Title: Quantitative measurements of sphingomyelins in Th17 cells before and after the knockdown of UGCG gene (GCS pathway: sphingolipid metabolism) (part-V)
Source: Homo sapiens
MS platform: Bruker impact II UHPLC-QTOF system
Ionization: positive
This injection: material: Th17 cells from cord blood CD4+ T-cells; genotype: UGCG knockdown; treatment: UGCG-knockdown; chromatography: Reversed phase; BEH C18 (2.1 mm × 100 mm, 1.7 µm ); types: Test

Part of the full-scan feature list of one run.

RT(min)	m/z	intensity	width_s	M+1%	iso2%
3.72	694.460	1.0e4	4	38	14
3.72	353.263	7.7e3	5	27	7
3.76	347.312	1.1e4	5	24	-
3.78	303.286	1.0e4	5	20	-
3.88	340.391	6.2e3	4	30	-
3.89	678.466	1.7e4	5	39	10
3.89	458.248	6.8e3	4	30	19
3.90	628.190	1.3e4	4	62	44
3.99	317.301	1.1e4	6	22	4
4.03	284.291	8.6e3	10	25	-
4.06	703.504	6.9e3	5	75	-
4.07	408.195	7.7e3	5	32	49
4.08	339.284	1.8e4	4	19	3
4.08	355.257	9.9e3	4	23	9
4.09	681.490	7.7e3	5	82	-
4.10	659.477	9.3e3	5	70	-
4.12	445.116	1.3e4	4	43	32
4.13	637.465	9.8e3	5	80	-
4.15	615.452	1.0e4	5	76	-
4.15	375.343	1.3e4	6	28	-
4.16	429.237	3.0e5	5	27	9
4.16	391.281	2.9e5	4	26	-
4.16	413.263	1.4e5	5	26	4
4.16	494.229	9.3e4	5	30	49
4.16	803.538	9.2e4	4	51	15
4.16	279.156	5.1e4	4	19	3
4.16	261.146	1.7e4	4	20	-
4.16	758.531	1.3e4	6	52	18
4.16	470.229	7.2e3	5	36	53
4.16	450.354	6.4e3	5	27	12
4.17	593.438	1.0e4	5	64	-
4.20	571.425	9.3e3	5	65	-
4.22	371.312	1.9e4	4	27	4
4.22	409.268	1.6e4	4	25	10
4.22	393.291	1.5e4	7	24	3
4.23	397.268	9.1e3	5	28	11
4.23	549.412	8.2e3	5	68	-
4.23	381.294	7.1e3	4	24	-
4.25	527.399	7.1e3	4	55	-
4.26	955.561	2.7e4	4	62	26
4.26	934.632	6.6e3	4	64	22
4.29	328.263	1.4e5	6	24	5
4.29	426.277	3.3e4	6	31	13
4.29	410.303	3.0e4	6	29	7
4.29	450.242	1.2e4	6	31	52
4.31	622.440	1.9e4	4	36	8
4.32	702.209	1.6e4	4	-	-
4.33	703.209	1.2e4	4	73	35
4.35	648.455	9.1e3	5	42	10
4.37	368.422	3.4e4	4	26	4
4.41	822.476	1.5e4	4	53	21
4.58	457.268	1.3e4	14	30	-
4.59	419.312	7.6e3	13	-	-
4.60	596.219	1.3e4	5	54	35
4.62	408.196	7.3e3	5	27	54
4.64	338.339	1.3e4	4	25	-
4.71	492.398	2.1e4	5	29	6
4.71	470.417	1.6e4	4	31	7
4.72	508.372	3.5e4	4	31	11
4.72	509.320	1.5e4	4	28	13
4.72	488.390	8.0e3	4	33	7
4.77	776.227	1.1e4	4	72	58
4.79	650.470	2.2e4	6	36	9
4.88	676.486	1.4e4	10	46	-
4.92	702.502	1.1e4	11	41	15
5.08	670.237	1.4e4	4	58	44
5.10	485.299	1.6e4	4	32	12
5.10	447.343	9.2e3	5	35	-
5.18	495.341	7.8e3	4	32	12
5.21	537.351	2.4e4	4	34	12
5.21	516.422	1.2e4	4	35	10
5.21	850.246	8.0e3	4	77	77
5.29	1215.731	1.2e4	4	83	44
5.29	489.311	7.9e3	8	35	46
5.30	678.502	2.9e5	4	39	9
5.30	569.360	2.1e4	5	33	17
5.30	716.458	1.7e4	5	46	15
5.30	700.484	1.4e4	5	42	12
5.30	531.404	1.3e4	4	36	10
5.31	553.386	1.1e4	5	35	11
5.34	675.539	5.2e4	4	42	10
5.40	383.328	6.2e3	5	32	-
5.40	704.518	2.7e5	9	40	10
5.40	742.474	2.0e4	9	42	16
5.40	726.500	1.3e4	9	48	-
5.42	730.533	1.6e5	11	44	11
5.42	971.722	1.8e4	4	64	30
5.42	955.748	1.2e4	4	62	23
5.43	768.489	1.2e4	12	47	19
5.43	752.515	8.2e3	11	48	19
5.45	756.549	4.1e4	10	47	12
5.45	385.343	3.8e4	4	29	6
5.45	625.515	1.3e4	4	44	14
5.46	367.333	7.0e4	4	29	6
5.46	662.471	9.1e3	5	45	-
5.47	688.486	1.6e4	4	39	15
5.47	575.499	1.4e4	9	45	10
5.47	549.484	1.3e4	4	34	9
5.50	773.491	1.6e4	4	62	28
5.50	701.555	1.3e4	5	46	-
5.50	733.499	1.0e4	5	61	25
5.50	789.465	9.5e3	4	58	36
5.55	744.256	1.1e4	4	70	58
5.56	714.502	8.2e3	9	49	14
5.56	692.518	1.1e4	4	47	12
5.57	718.533	1.1e4	9	41	12
5.58	806.564	6.6e3	5	49	-
5.61	664.523	9.6e3	4	38	11
5.61	689.554	1.2e4	5	-	-
5.65	690.539	8.2e3	8	46	13
5.68	565.382	1.4e4	4	37	16
5.68	544.453	6.4e3	4	35	11
5.75	384.230	3.8e4	93	26	13
5.76	782.564	8.2e4	5	49	-
5.76	808.580	3.0e4	5	54	15
5.77	722.506	1.0e4	5	47	-
5.77	640.583	7.6e3	4	43	12
5.77	820.519	7.2e3	4	55	-
5.77	387.359	6.4e3	4	34	-
5.78	368.256	5.2e4	27	24	-
5.80	369.349	1.9e5	4	30	5
5.80	864.490	1.9e4	5	45	14
5.80	880.462	1.2e4	5	46	18
5.80	601.515	1.0e4	5	43	11
5.80	812.477	9.3e3	5	49	24
5.80	836.442	7.9e3	4	42	51
5.81	706.534	2.1e6	4	43	10
5.81	728.515	2.1e5	4	41	10
5.81	744.489	1.5e5	5	43	16
5.81	768.455	4.0e4	4	42	54
5.81	742.025	7.4e3	4	22	-
5.82	732.549	2.3e6	9	44	11
5.82	754.531	2.2e5	9	45	11
5.82	770.505	1.6e5	9	43	16
5.82	794.470	7.3e4	9	45	52
5.82	862.619	2.7e4	3	52	16
5.82	822.523	2.6e4	12	49	-
5.82	890.504	1.7e4	10	51	14
5.82	838.492	9.4e3	9	58	24
5.82	862.457	8.4e3	10	44	-
5.82	844.608	8.0e3	3	57	20
5.83	906.478	1.1e4	11	-	-
5.83	792.549	7.5e3	7	-	-
5.87	766.533	5.2e4	6	51	15
5.87	343.283	1.7e4	5	43	-
5.87	861.526	9.3e3	5	44	14
5.88	703.570	1.5e6	5	43	10
5.88	725.552	1.9e5	4	43	10
5.88	741.525	1.3e5	4	39	14
5.88	740.518	5.7e4	4	-	-
5.88	765.491	2.5e4	4	49	52
5.88	793.541	1.3e4	5	39	12
5.88	833.478	6.4e3	5	53	54
5.89	758.564	6.2e5	9	46	12
5.89	784.580	1.5e5	9	49	13
5.89	780.546	5.9e4	9	48	-
5.89	796.518	5.6e4	9	48	17
5.89	820.486	2.5e4	9	49	55
5.89	806.562	1.4e4	9	56	-
5.89	848.536	8.6e3	12	47	-
5.89	846.501	7.1e3	9	63	-
5.89	762.500	6.0e3	4	45	17
5.89	627.530	4.6e4	5	47	-
5.89	748.523	1.8e4	5	51	-
5.89	887.557	6.0e3	5	57	18
5.94	664.487	1.2e4	4	45	11
5.94	738.501	9.2e3	8	49	-
5.94	716.518	1.0e5	8	47	12
5.94	766.568	7.9e3	3	47	-
5.95	690.502	1.1e5	4	42	10
5.95	577.515	4.9e4	10	39	9
5.95	603.531	2.7e4	10	43	12
5.95	712.484	1.0e4	5	42	15
5.95	818.274	7.2e3	4	80	63
5.96	810.596	3.7e4	5	55	15
5.97	722.551	9.6e3	5	47	12
5.97	522.593	8.4e3	4	40	10
5.98	682.557	8.8e3	4	53	17
5.98	700.567	8.3e3	4	45	13
6.00	742.534	5.2e4	10	-	-
6.02	690.536	1.0e4	3	40	-
6.02	385.233	9.3e3	13	-	-
6.02	794.601	8.8e3	4	52	-
6.04	768.585	2.3e4	4	46	-
6.05	746.565	4.6e4	5	45	11
6.05	772.581	1.1e4	8	51	14
6.05	720.549	4.3e4	5	47	-
6.06	750.539	4.0e4	5	49	14
6.07	705.586	1.5e5	4	43	10
6.07	727.568	1.7e4	4	45	-
6.08	768.549	3.3e4	5	-	-
6.08	743.538	2.9e4	9	35	13
6.08	610.180	1.3e4	4	59	43
6.09	724.523	1.5e5	4	45	12
6.09	746.505	1.4e4	4	45	15
6.09	408.196	9.0e3	13	26	-
6.10	629.546	2.3e4	5	41	11
6.10	716.552	8.3e3	5	-	-
6.11	692.555	1.9e5	5	41	10
6.11	730.511	1.9e4	4	43	17
6.11	714.536	1.7e4	4	40	-
6.11	756.530	1.7e4	3	46	22
6.11	780.494	8.0e3	4	66	49
6.11	739.568	3.5e4	4	51	17
6.11	755.542	1.9e4	3	-	-
6.11	720.578	1.8e4	8	-	-
6.11	779.508	6.3e3	4	-	-
6.12	350.292	7.3e3	4	45	-
6.13	717.586	4.9e5	4	50	-
6.14	792.549	2.1e4	4	47	-
6.14	783.425	7.7e3	6	-	-
6.15	663.450	1.5e6	4	45	11
6.15	701.406	3.6e5	5	46	16
6.15	766.398	2.4e5	5	47	51
6.15	721.503	1.5e5	5	54	15
6.15	685.432	1.1e5	5	46	11
6.15	736.539	8.2e4	5	52	13
6.15	820.596	3.3e4	5	55	17
6.15	708.507	2.4e4	4	49	15
6.15	1030.695	1.7e4	6	74	31
6.15	607.387	1.5e4	4	42	9
6.15	742.398	1.4e4	5	48	56
6.15	680.476	1.2e4	4	50	13
6.15	1363.837	6.7e3	4	91	53
6.16	836.611	7.3e3	5	52	17
6.17	674.508	4.1e4	4	41	-
6.17	744.586	3.0e4	6	48	-
6.19	718.571	1.7e5	4	44	-
6.19	740.553	9.7e3	4	-	-
6.20	810.596	4.4e4	5	50	-
6.21	668.615	1.1e4	4	47	13
6.22	553.365	2.3e4	4	37	16
6.22	790.768	8.0e3	5	75	27
6.22	532.436	7.6e3	4	38	11
6.22	515.410	1.8e4	4	33	11
6.22	537.391	1.4e4	4	37	10
6.22	577.331	1.3e4	4	37	57
6.23	700.523	2.5e4	5	39	14
6.24	770.601	1.5e4	5	49	18
6.25	629.546	2.0e4	5	43	-
6.25	848.517	1.9e4	7	52	-
6.26	934.509	1.1e4	6	50	26
6.26	890.488	8.2e3	6	50	-
6.27	786.596	5.5e5	6	48	13
6.27	798.536	1.9e5	5	45	17
6.27	822.502	8.8e4	5	47	55
6.27	808.578	4.8e4	6	48	-
6.27	824.548	4.0e4	7	49	20
6.27	850.549	3.0e4	5	51	14
6.27	918.535	1.8e4	6	51	14
6.27	760.581	3.0e6	5	46	12
6.27	782.562	2.7e5	5	47	12
6.27	866.523	1.1e4	5	53	25
6.27	783.065	9.9e3	4	19	-
6.27	760.789	8.5e3	4	20	-
6.27	770.058	8.1e3	4	21	-
6.28	734.565	1.7e6	5	44	11
6.28	756.547	1.6e5	5	43	10
6.29	772.521	1.0e5	5	46	17
6.29	796.486	2.9e4	5	44	56
6.29	794.564	2.4e4	5	61	19
6.29	908.493	6.3e3	5	54	29
6.29	840.510	6.2e3	5	65	32
6.30	726.539	3.7e4	5	44	14
6.30	892.521	1.3e4	5	47	19
6.32	768.549	2.4e5	4	49	-
6.33	695.515	7.0e4	4	48	17
6.33	711.488	4.6e4	4	49	24
6.33	790.531	2.3e4	4	46	-
6.33	735.454	1.2e4	4	45	56
6.33	520.505	3.6e4	4	40	8
6.33	560.498	2.5e4	4	38	9
6.33	538.516	1.2e4	4	39	8
6.34	576.472	2.2e4	4	41	16
6.34	706.572	7.2e3	5	38	12
6.38	731.601	1.0e5	5	50	13
6.38	603.534	6.5e3	6	47	-
6.38	752.554	6.8e4	4	49	15
6.38	766.531	2.2e4	7	43	-
6.39	744.549	2.2e5	6	47	13
6.39	605.546	6.8e4	5	41	10
6.39	550.625	7.2e3	5	41	-
6.39	887.556	6.8e3	5	53	26
6.40	718.534	4.4e5	4	42	10
6.40	782.375	2.7e5	4	50	60
6.40	679.427	8.7e4	4	45	13
6.40	812.611	5.5e4	5	49	14
6.40	740.516	4.0e4	4	46	12
6.40	717.382	2.3e4	4	57	23
6.40	758.375	1.8e4	4	47	57
6.40	741.348	1.6e4	4	47	57
6.40	623.364	1.6e4	4	42	16
6.40	577.515	1.3e4	5	41	-
6.40	579.530	9.5e3	4	39	-
6.40	762.500	7.7e3	4	46	18
6.40	834.593	6.5e3	5	56	-
6.41	692.518	3.7e4	4	41	11
6.41	748.581	2.7e4	5	46	14
6.41	631.562	1.8e4	6	48	12
6.42	684.199	1.4e5	4	63	48
6.43	369.349	3.1e4	6	30	-
6.44	726.539	2.1e4	4	42	-
6.48	778.570	7.6e3	4	47	15
6.49	718.569	2.4e4	4	52	-
6.49	774.597	1.8e4	9	52	14
6.49	838.627	7.1e3	5	-	-
6.51	752.555	3.5e4	4	47	-
6.51	792.547	6.9e3	5	53	-
6.52	770.565	6.7e4	5	48	13
6.52	565.398	1.6e4	5	37	-
6.53	772.617	1.2e4	8	52	-
6.54	768.583	1.1e4	5	45	-
6.54	784.557	9.2e3	5	48	21
6.54	746.601	1.7e5	5	46	12
6.55	733.617	7.6e3	5	46	17
6.56	758.541	1.7e4	5	45	19
6.57	720.586	3.1e5	4	45	11
6.57	742.568	1.9e4	4	47	-
6.58	605.451	2.3e4	7	37	14
6.58	589.476	1.2e4	7	48	11
6.58	584.521	8.4e3	6	47	11
6.59	647.460	6.8e3	5	42	24
6.60	796.580	3.6e4	4	52	15
6.60	579.434	2.3e4	4	36	14
6.60	563.461	1.1e4	4	35	10
6.60	558.506	6.1e3	4	-	-
6.60	621.445	1.4e4	4	36	16
6.60	600.516	9.1e3	4	36	11
6.60	732.549	7.0e3	6	51	-
6.61	702.539	1.2e5	4	43	11
6.61	724.521	1.3e4	4	49	13
6.61	631.466	9.0e3	8	39	15
6.63	676.524	1.1e4	5	42	-
6.65	814.627	3.7e4	8	52	15
6.65	770.565	1.9e4	4	47	-
6.65	728.555	1.9e4	8	43	14
6.67	569.429	1.3e5	4	37	13
6.67	548.500	1.3e5	4	37	8
6.67	475.411	2.9e4	4	37	7
6.67	419.349	2.6e4	4	29	7
6.67	553.455	2.3e4	4	43	9
6.67	593.395	2.0e4	4	42	49
6.67	634.422	2.0e4	4	42	47
6.68	369.349	3.2e4	10	31	-
6.68	703.571	1.1e4	185	-	-
6.68	531.473	1.0e4	4	38	7
6.69	788.612	4.7e5	5	49	13
6.69	579.414	4.3e4	7	39	14
6.69	810.593	2.6e4	5	51	16
6.69	563.440	1.8e4	6	41	9
6.69	826.567	1.8e4	5	51	20
6.69	850.533	9.2e3	5	52	59
6.70	762.596	2.7e5	5	45	12
6.70	784.578	1.5e4	5	47	15
6.70	800.552	1.2e4	4	46	21
6.71	678.539	6.4e3	4	45	14
6.73	811.663	4.6e4	5	55	15
6.73	754.570	1.5e4	5	50	18
6.74	785.648	1.3e4	7	48	-
6.74	628.370	8.7e3	5	34	12
6.77	805.110	1.9e4	4	59	38
6.78	758.216	4.0e5	4	73	59
6.78	803.111	1.7e4	4	74	-
6.78	780.585	7.2e3	5	57	23
6.81	746.564	2.7e5	4	46	12
6.81	759.632	3.4e4	5	46	14
6.81	768.546	2.7e4	4	50	13
6.81	605.546	7.5e3	4	45	24
6.81	790.529	6.5e3	5	49	15
6.82	720.549	2.2e4	4	45	12
6.84	772.580	1.2e4	9	53	20
6.88	473.317	9.3e4	4	31	44
6.88	573.213	8.5e3	4	36	43
6.88	571.215	7.2e3	4	35	-
6.92	698.251	2.2e4	4	64	49
6.93	774.633	9.1e3	6	53	-
6.94	565.563	1.2e4	4	36	8
6.94	659.498	9.6e3	6	41	18
6.94	587.543	7.6e3	7	46	-
6.95	617.507	1.8e4	5	41	11
6.96	633.481	2.7e4	5	43	16
6.96	748.617	2.1e4	5	44	12
6.96	612.552	1.7e4	4	41	11
6.97	649.475	1.1e4	5	40	16
6.97	761.648	7.0e3	5	53	13
6.97	628.547	6.9e3	5	44	12
6.98	607.465	2.9e4	4	42	17
6.98	730.570	2.0e4	5	52	-
6.98	591.491	1.8e4	4	40	11
6.98	586.536	1.3e4	4	-	-
6.98	551.499	1.3e4	4	39	11
6.98	313.271	6.8e3	4	24	-
6.99	750.402	5.9e5	4	49	54
6.99	709.376	9.0e4	4	45	50
6.99	647.455	1.8e4	4	42	-
6.99	767.429	1.8e4	4	47	65
6.99	726.403	1.7e4	4	52	53
6.99	809.272	1.4e4	4	40	43
6.99	817.303	1.3e4	4	48	91
6.99	807.274	1.1e4	4	40	-
